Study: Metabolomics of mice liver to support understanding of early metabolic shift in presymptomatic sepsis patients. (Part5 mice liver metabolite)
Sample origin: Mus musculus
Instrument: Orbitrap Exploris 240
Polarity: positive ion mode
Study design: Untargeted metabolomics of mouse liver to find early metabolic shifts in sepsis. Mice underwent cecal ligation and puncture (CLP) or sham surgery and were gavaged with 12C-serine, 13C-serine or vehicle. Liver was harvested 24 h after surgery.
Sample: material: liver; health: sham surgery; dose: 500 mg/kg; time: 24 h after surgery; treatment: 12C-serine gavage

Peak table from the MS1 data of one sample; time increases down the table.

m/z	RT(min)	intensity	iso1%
222.656	4.86	2.4e5	16
261.090	4.86	1.7e5	-
279.101	4.86	1.6e5	-
407.251	4.87	1.0e6	44
205.118	4.87	8.8e5	-
252.159	4.87	8.6e5	15
345.213	4.87	3.1e5	-
347.193	4.87	1.4e5	-
358.712	4.89	4.4e5	-
375.235	4.89	1.5e5	-
345.225	4.90	5.3e5	-
293.693	4.90	4.3e5	-
217.057	4.90	3.6e5	-
271.065	4.91	5.8e5	-
359.240	4.91	4.3e5	-
174.051	4.91	2.8e5	-
254.038	4.91	2.2e5	-
322.204	4.91	1.8e5	-
389.223	4.91	1.6e5	-
564.292	4.91	1.5e5	66
285.580	4.92	1.2e6	22
164.057	4.92	9.6e5	-
451.738	4.92	7.9e5	43
570.153	4.92	4.4e5	-
165.041	4.92	3.2e5	-
457.277	4.92	2.3e5	-
389.240	4.92	1.8e5	20
186.039	4.92	1.6e5	-
154.050	4.93	1.4e6	-
175.048	4.93	6.9e5	-
168.066	4.93	3.7e5	-
166.050	4.93	2.1e5	-
253.118	4.94	1.5e6	13
270.156	4.94	5.6e5	24
430.241	4.94	3.7e5	-
311.665	4.94	3.3e5	-
291.672	4.94	3.1e5	-
238.144	4.94	2.7e5	-
383.704	4.94	2.3e5	-
359.265	4.94	2.0e5	-
112.051	4.95	1.5e5	-
176.092	4.97	8.0e5	-
320.170	4.97	3.9e5	-
144.066	4.97	2.7e5	-
301.133	4.97	2.2e5	19
258.174	4.97	1.5e5	-
482.236	4.98	1.5e6	23
359.240	4.98	3.3e5	-
74.060	4.98	2.5e5	-
231.134	4.98	1.6e5	-
667.358	4.99	7.5e5	82
385.129	4.99	5.2e5	-
463.214	4.99	2.5e5	56
478.108	4.99	2.4e5	-
260.160	4.99	1.8e5	-
136.076	4.99	1.7e5	-
161.032	5.00	6.9e5	-
140.034	5.00	5.1e5	-
291.119	5.00	4.5e5	-
344.089	5.00	3.4e5	-
244.129	5.00	3.2e5	-
273.108	5.00	3.0e5	-
193.064	5.00	2.9e5	-
122.024	5.00	2.8e5	-
225.121	5.00	2.7e5	-
330.187	5.00	1.8e5	-
263.124	5.01	4.5e5	-
246.145	5.01	2.1e5	-
467.267	5.01	1.8e5	-
469.097	5.02	3.5e5	-
340.198	5.02	2.3e5	-
406.209	5.02	1.6e5	-
253.505	5.03	1.4e6	40
80.049	5.03	8.2e5	-
436.272	5.03	7.5e5	51
387.271	5.03	5.0e5	-
437.251	5.03	2.8e5	-
406.713	5.03	2.4e5	-
400.261	5.03	2.2e5	-
257.113	5.03	1.7e5	-
632.842	5.03	1.5e5	-
575.125	5.04	1.0e6	-
513.794	5.04	1.0e6	-
515.192	5.04	8.9e5	-
153.066	5.04	8.0e5	-
359.240	5.04	7.5e5	16
471.220	5.04	6.0e5	27
446.272	5.04	5.5e5	-
276.144	5.04	4.9e5	-
317.182	5.04	3.4e5	-
365.149	5.04	2.0e5	-
444.229	5.04	1.7e5	-
307.044	5.06	1.7e6	9
262.165	5.06	1.4e6	13
138.043	5.06	5.9e5	-
369.013	5.06	4.3e5	-
459.268	5.06	4.1e5	21
599.090	5.06	4.0e5	24
409.219	5.06	3.4e5	-
313.126	5.06	2.8e5	-
637.093	5.06	2.7e5	-
388.255	5.06	1.8e5	-
389.240	5.06	1.7e5	-
526.226	5.06	1.4e5	-
310.176	5.07	1.5e6	16
258.145	5.07	5.8e5	13
217.118	5.07	3.9e5	-
416.287	5.07	3.9e5	-
442.769	5.07	2.7e5	-
375.235	5.07	2.4e5	-
119.959	5.07	1.8e5	-
417.246	5.08	5.9e5	16
430.223	5.08	5.2e5	-
542.623	5.08	4.2e5	82
345.224	5.08	4.0e5	-
316.187	5.08	3.4e5	-
201.123	5.08	3.2e5	-
515.793	5.08	2.6e5	-
501.267	5.08	2.6e5	-
542.257	5.08	2.5e5	-
223.118	5.09	1.0e6	11
315.089	5.09	5.7e5	-
199.144	5.09	4.1e5	-
681.094	5.09	3.0e5	30
296.158	5.09	2.9e5	-
479.256	5.09	2.0e5	-
130.050	5.09	1.8e5	-
411.235	5.10	1.4e6	19
222.079	5.10	7.8e5	-
269.113	5.10	4.9e5	-
359.265	5.10	3.7e5	-
374.240	5.10	2.6e5	-
205.053	5.10	2.5e5	-
347.192	5.10	1.6e5	-
326.182	5.11	1.2e6	15
284.099	5.11	3.5e5	-
152.057	5.11	3.0e5	-
435.740	5.11	2.7e5	-
89.060	5.11	2.7e5	-
331.198	5.12	5.0e5	-
254.648	5.12	3.8e5	-
332.182	5.12	3.5e5	15
284.124	5.12	2.7e5	-
302.135	5.12	2.3e5	-
331.234	5.12	2.3e5	-
471.220	5.12	2.1e5	-
490.599	5.12	1.9e5	79
290.171	5.12	1.6e5	-
342.127	5.12	1.5e5	-
401.214	5.13	7.4e5	17
442.277	5.13	5.2e5	18
363.170	5.13	4.0e5	-
207.080	5.13	3.3e5	-
225.121	5.13	3.1e5	-
430.230	5.13	3.0e5	-
271.075	5.13	2.6e5	14
347.229	5.13	2.0e5	-
494.746	5.13	1.5e5	56
280.129	5.15	6.8e5	-
89.060	5.15	6.4e5	-
246.145	5.15	6.3e5	-
387.272	5.15	2.8e5	24
385.730	5.15	2.7e5	35
409.219	5.15	2.6e5	-
173.078	5.15	2.0e5	-
296.124	5.16	4.1e5	-
241.118	5.16	3.6e5	-
265.182	5.16	3.2e5	-
230.620	5.16	3.0e5	-
240.134	5.16	2.9e5	-
317.218	5.16	2.7e5	-
496.927	5.16	2.4e5	78
458.297	5.16	2.1e5	-
330.201	5.17	2.6e5	-
318.166	5.17	2.1e5	-
90.055	5.18	7.0e5	-
114.055	5.18	4.2e5	-
215.660	5.18	3.3e5	19
203.103	5.18	2.5e5	-
499.288	5.19	1.4e6	27
253.118	5.19	1.2e6	13
166.050	5.19	7.1e5	10
243.183	5.19	4.3e5	-
430.277	5.19	3.3e5	19
595.783	5.19	2.8e5	48
236.128	5.19	2.7e5	15
271.092	5.19	2.0e5	-
345.213	5.19	1.6e5	-
182.081	5.19	1.5e5	-
400.201	5.20	9.8e5	44
387.271	5.20	3.0e5	-
99.044	5.20	2.8e5	-
452.617	5.20	1.8e5	-
566.302	5.20	1.7e5	84
308.159	5.20	1.6e5	-
535.218	5.21	4.8e5	28
388.219	5.21	2.0e5	-
208.133	5.23	1.1e6	12
392.264	5.23	5.5e5	41
244.191	5.23	3.3e5	-
292.129	5.23	2.7e5	-
293.113	5.23	2.2e5	-
411.690	5.23	1.7e5	-
351.203	5.23	1.6e5	-
117.959	5.24	8.3e5	-
265.085	5.24	3.3e5	-
331.234	5.24	3.2e5	-
395.229	5.24	2.2e5	-
289.048	5.24	1.8e5	-
389.251	5.24	1.6e5	-
72.081	5.25	1.5e6	-
823.922	5.25	1.3e6	82
211.105	5.25	9.5e5	-
272.190	5.25	5.0e5	26
567.590	5.25	3.4e5	92
510.770	5.25	3.4e5	54
402.246	5.25	2.2e5	-
556.944	5.25	2.1e5	90
239.648	5.25	2.1e5	-
283.129	5.26	4.9e5	-
324.192	5.26	3.5e5	-
432.209	5.26	2.5e5	-
447.242	5.26	2.0e5	58
506.931	5.26	1.6e5	63
219.134	5.27	1.6e6	9
260.161	5.27	9.4e5	11
432.257	5.27	4.9e5	-
282.142	5.27	3.9e5	-
553.298	5.27	3.8e5	-
171.113	5.27	3.4e5	-
165.031	5.27	2.5e5	-
120.066	5.27	2.3e5	-
415.719	5.27	2.1e5	34
241.116	5.27	1.8e5	-
357.213	5.27	1.5e5	-
551.312	5.28	5.3e5	61
245.100	5.28	4.2e5	11
283.176	5.28	2.7e5	-
538.269	5.28	1.9e5	-
288.155	5.28	1.8e5	-
413.138	5.28	1.8e5	-
758.343	5.28	1.6e5	-
540.179	5.28	1.6e5	-
867.438	5.29	4.9e5	89
260.197	5.29	4.2e5	-
333.192	5.29	4.1e5	-
120.081	5.29	2.9e5	-
431.225	5.29	2.1e5	-
596.601	5.29	2.0e5	126
132.102	5.30	7.2e5	-
229.663	5.30	6.7e5	22
392.203	5.30	5.3e5	58
346.197	5.30	5.2e5	-
387.272	5.30	3.9e5	-
557.968	5.30	3.7e5	89
544.345	5.30	2.7e5	-
320.175	5.32	1.4e6	-
118.086	5.32	1.0e6	-
245.150	5.32	6.6e5	27
402.246	5.32	5.8e5	21
239.137	5.32	5.2e5	-
488.283	5.32	4.9e5	-
533.235	5.32	3.3e5	-
489.292	5.32	2.4e5	-
463.625	5.32	1.6e5	-
192.138	5.33	9.1e5	15
277.164	5.33	6.4e5	-
554.289	5.33	4.3e5	77
302.196	5.33	3.6e5	-
430.277	5.33	3.4e5	-
262.165	5.33	2.6e5	-
515.282	5.33	2.3e5	-
265.085	5.33	1.8e5	-
348.177	5.33	1.5e5	-
385.256	5.34	1.6e6	20
591.141	5.34	1.4e6	-
569.159	5.34	1.2e6	-
323.039	5.34	1.1e6	10
133.050	5.34	7.0e5	-
297.108	5.34	6.2e5	-
480.282	5.34	5.8e5	24
637.354	5.34	4.5e5	73
288.203	5.34	4.0e5	-
136.014	5.34	3.6e5	-
586.830	5.34	3.1e5	60
154.025	5.34	2.9e5	-
499.215	5.34	2.6e5	-
154.038	5.34	2.3e5	-
385.008	5.34	2.2e5	-
417.198	5.34	2.2e5	-
408.224	5.34	2.0e5	-
451.266	5.34	1.9e5	-
244.171	5.34	1.7e5	-
359.229	5.34	1.5e5	-
300.701	5.35	7.9e5	31
311.124	5.35	3.3e5	-
293.113	5.35	2.2e5	-
292.132	5.35	1.9e5	-
279.134	5.36	1.1e6	-
201.123	5.36	6.5e5	-
235.658	5.36	3.9e5	-
425.238	5.36	3.5e5	38
389.170	5.36	2.9e5	-
723.415	5.36	2.7e5	-
583.299	5.36	2.5e5	108
337.194	5.36	1.7e5	-
352.198	5.37	1.5e6	16
441.251	5.37	1.3e6	42
276.181	5.37	5.0e5	-
373.219	5.37	3.3e5	-
388.667	5.37	1.7e5	-
421.193	5.37	1.7e5	-
343.732	5.37	1.7e5	-
303.145	5.38	9.4e5	17
596.304	5.38	4.3e5	35
298.656	5.38	4.1e5	-
332.170	5.38	3.1e5	-
250.144	5.38	3.0e5	14
269.161	5.38	3.0e5	-
590.856	5.38	2.8e5	60
136.062	5.38	1.9e5	-
509.272	5.39	8.2e5	27
403.220	5.39	3.1e5	36
150.055	5.39	2.3e5	-
359.265	5.41	4.0e5	-
584.297	5.41	2.0e5	48
276.108	5.41	1.9e5	-
380.149	5.41	1.6e5	-
485.359	5.42	8.9e5	32
411.745	5.42	6.0e5	45
278.117	5.42	3.9e5	-
399.232	5.42	1.7e5	-
144.066	5.43	3.6e5	-
76.039	5.43	2.9e5	-
146.081	5.43	2.6e5	-
282.142	5.43	2.6e5	-
407.228	5.43	1.8e5	32
290.117	5.43	1.5e5	-
494.746	5.44	9.3e5	45
235.111	5.44	8.0e5	10
298.115	5.44	2.1e5	-
167.082	5.44	1.8e5	-
503.228	5.44	1.6e5	-
441.192	5.44	1.4e5	-
268.669	5.45	1.5e6	30
430.225	5.45	1.3e6	44
334.186	5.45	8.1e5	15
241.118	5.45	6.6e5	-
443.279	5.45	4.5e5	48
116.071	5.45	3.8e5	-
199.144	5.45	3.4e5	-
336.122	5.45	2.7e5	-
365.720	5.45	2.3e5	-
259.129	5.45	1.9e5	-
490.260	5.45	1.7e5	43
340.184	5.45	1.6e5	-
295.628	5.45	1.5e5	-
281.113	5.46	7.7e5	14
288.203	5.46	7.7e5	-
551.319	5.46	5.3e5	33
465.293	5.46	3.9e5	-
247.129	5.46	2.9e5	-
451.237	5.47	4.2e5	47
265.195	5.47	4.1e5	-
361.198	5.47	3.6e5	-
358.225	5.47	2.1e5	-
404.749	5.47	1.6e5	-
501.253	5.49	1.3e6	51
339.718	5.49	3.0e5	33
252.109	5.49	2.8e5	-
340.198	5.49	2.6e5	-
334.504	5.49	2.5e5	-
239.149	5.49	2.2e5	-
489.778	5.49	2.0e5	-
256.175	5.49	1.7e5	-
372.170	5.49	1.6e5	-
252.159	5.50	6.6e5	19
310.140	5.50	3.7e5	-
120.044	5.50	3.5e5	-
370.190	5.50	2.2e5	49
468.297	5.50	1.9e5	72
267.098	5.51	9.7e5	-
288.192	5.51	7.9e5	-
219.134	5.51	7.4e5	-
432.224	5.51	4.4e5	-
554.782	5.51	4.4e5	63
459.256	5.51	4.1e5	-
274.140	5.51	3.8e5	-
133.061	5.51	3.4e5	-
320.174	5.51	2.7e5	-
325.148	5.51	2.0e5	-
375.716	5.51	1.8e5	-
362.192	5.51	1.6e5	-
439.241	5.51	1.6e5	-
157.110	5.52	9.7e5	-
274.061	5.52	8.8e5	11
574.313	5.52	7.0e5	-
231.134	5.52	5.4e5	15
387.272	5.52	4.5e5	-
573.306	5.52	4.5e5	-
